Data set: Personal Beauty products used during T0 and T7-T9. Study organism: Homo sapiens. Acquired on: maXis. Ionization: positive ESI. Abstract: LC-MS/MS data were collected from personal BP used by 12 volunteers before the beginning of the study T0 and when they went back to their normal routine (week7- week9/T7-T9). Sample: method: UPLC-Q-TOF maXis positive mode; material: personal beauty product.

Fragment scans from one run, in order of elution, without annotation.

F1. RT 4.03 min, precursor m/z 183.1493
83.0818 : 26, 97.9667 : 30, 99.9343 : 21, 100.9884 : 19, 128.0512 : 31, 141.9571 : 21, 142.0659 : 22, 143.9941 : 24,
151.0686 : 28, 151.1102 : 25, 153.0593 : 26, 154.0718 : 30, 156.1355 : 22, 156.1640 : 19, 159.9708 : 51, 160.0739 : 34,
169.0808 : 25, 171.8633 : 21, 172.0797 : 28, 177.9762 : 26, 181.0928 : 35, 183.1514 : 100

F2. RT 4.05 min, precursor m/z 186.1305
109.1025 : 34, 111.0821 : 38, 125.9855 : 28, 127.0969 : 58, 140.0918 : 38, 143.9989 : 35, 145.1068 : 68, 146.0986 : 29,
153.9805 : 22, 161.9050 : 40, 161.9657 : 25, 163.1148 : 100, 164.1018 : 41, 164.1194 : 40, 169.0240 : 51, 169.0808 : 31,
181.0488 : 34, 181.1286 : 46, 182.1269 : 93, 184.1851 : 73

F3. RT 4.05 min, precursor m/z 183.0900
81.0700 : 66, 95.0858 : 68, 123.1190 : 69, 125.9855 : 46, 130.9948 : 35, 137.1008 : 30, 140.0471 : 26, 141.9600 : 84,
144.0585 : 73, 149.0814 : 88, 151.0686 : 57, 156.1425 : 95, 156.1665 : 76, 159.9687 : 100, 160.0746 : 86, 164.0750 : 89,
169.0860 : 88, 172.0901 : 80, 180.0936 : 93, 181.0874 : 62

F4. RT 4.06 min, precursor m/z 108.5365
87.0012 : 100, 90.9445 : 89, 96.0091 : 91, 106.0284 : 27

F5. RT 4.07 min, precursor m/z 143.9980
84.9587 : 100, 92.0341 : 97, 125.9810 : 32

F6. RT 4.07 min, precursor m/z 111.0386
75.9447 : 35, 79.0157 : 36, 87.0042 : 79, 88.0232 : 80, 90.0085 : 73, 91.0223 : 9, 96.0069 : 28, 97.0264 : 30,
99.0123 : 100, 99.1152 : 39, 100.0277 : 29, 106.0295 : 38, 108.0171 : 45, 109.0174 : 25

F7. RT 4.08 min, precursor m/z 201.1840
89.0566 : 44, 103.0748 : 55, 104.9666 : 44, 109.1003 : 67, 113.9584 : 30, 118.0933 : 17, 123.0417 : 69, 128.9527 : 47,
133.0482 : 42, 133.0987 : 42, 143.9941 : 52, 153.9583 : 51, 157.0870 : 38, 158.9538 : 47, 159.9429 : 59, 176.9777 : 38,
177.1073 : 22, 178.8073 : 25, 179.2089 : 9, 183.1075 : 56, 183.1466 : 100, 201.1864 : 68

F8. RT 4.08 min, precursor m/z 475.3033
138.0568 : 30, 173.0460 : 9, 191.0579 : 22, 200.0620 : 12, 233.1469 : 14, 247.1037 : 16, 249.1447 : 100, 250.1537 : 21,
257.1030 : 14, 273.1898 : 11, 282.9624 : 18, 305.1966 : 18, 308.9730 : 14, 331.1703 : 20, 331.2101 : 22, 337.2068 : 18,
350.1310 : 20, 392.1551 : 11, 393.1439 : 19, 430.2860 : 15, 431.0038 : 17, 455.4651 : 19

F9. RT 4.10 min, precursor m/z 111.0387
77.9976 : 52, 87.0028 : 47, 88.0222 : 94, 96.0088 : 60, 97.0268 : 75, 97.0851 : 23, 97.1047 : 13, 98.8719 : 23,
99.0143 : 100, 100.0317 : 56, 100.0854 : 18

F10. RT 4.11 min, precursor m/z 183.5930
84.9587 : 29, 97.9725 : 27, 98.0158 : 41, 101.9516 : 54, 121.0606 : 25, 123.0748 : 41, 125.9787 : 34, 141.9592 : 96,
143.9988 : 27, 148.9769 : 45, 150.0611 : 15, 151.0270 : 52, 151.0637 : 100, 152.0687 : 40, 156.1356 : 62, 159.9693 : 35,
160.0723 : 57, 161.9504 : 29, 162.0010 : 24, 163.0325 : 34, 171.0823 : 48, 177.9788 : 22

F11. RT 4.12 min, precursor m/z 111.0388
77.9958 : 46, 87.0057 : 88, 87.0326 : 13, 88.0203 : 20, 96.0113 : 100, 97.0263 : 69, 99.0127 : 91, 100.0297 : 78,
101.1362 : 25, 111.0401 : 62

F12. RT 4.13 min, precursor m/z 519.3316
249.1423 : 67, 257.1857 : 26, 274.9833 : 34, 282.0968 : 25, 291.0789 : 25, 293.1693 : 100, 294.1786 : 59, 295.1326 : 40,
295.1582 : 25, 297.2367 : 28, 307.1374 : 59, 307.1827 : 29, 334.1469 : 26, 348.9897 : 25, 352.1200 : 34, 403.2355 : 36,
406.1429 : 34, 443.2899 : 33, 449.2998 : 36, 457.0316 : 27, 482.2673 : 34, 487.2396 : 33
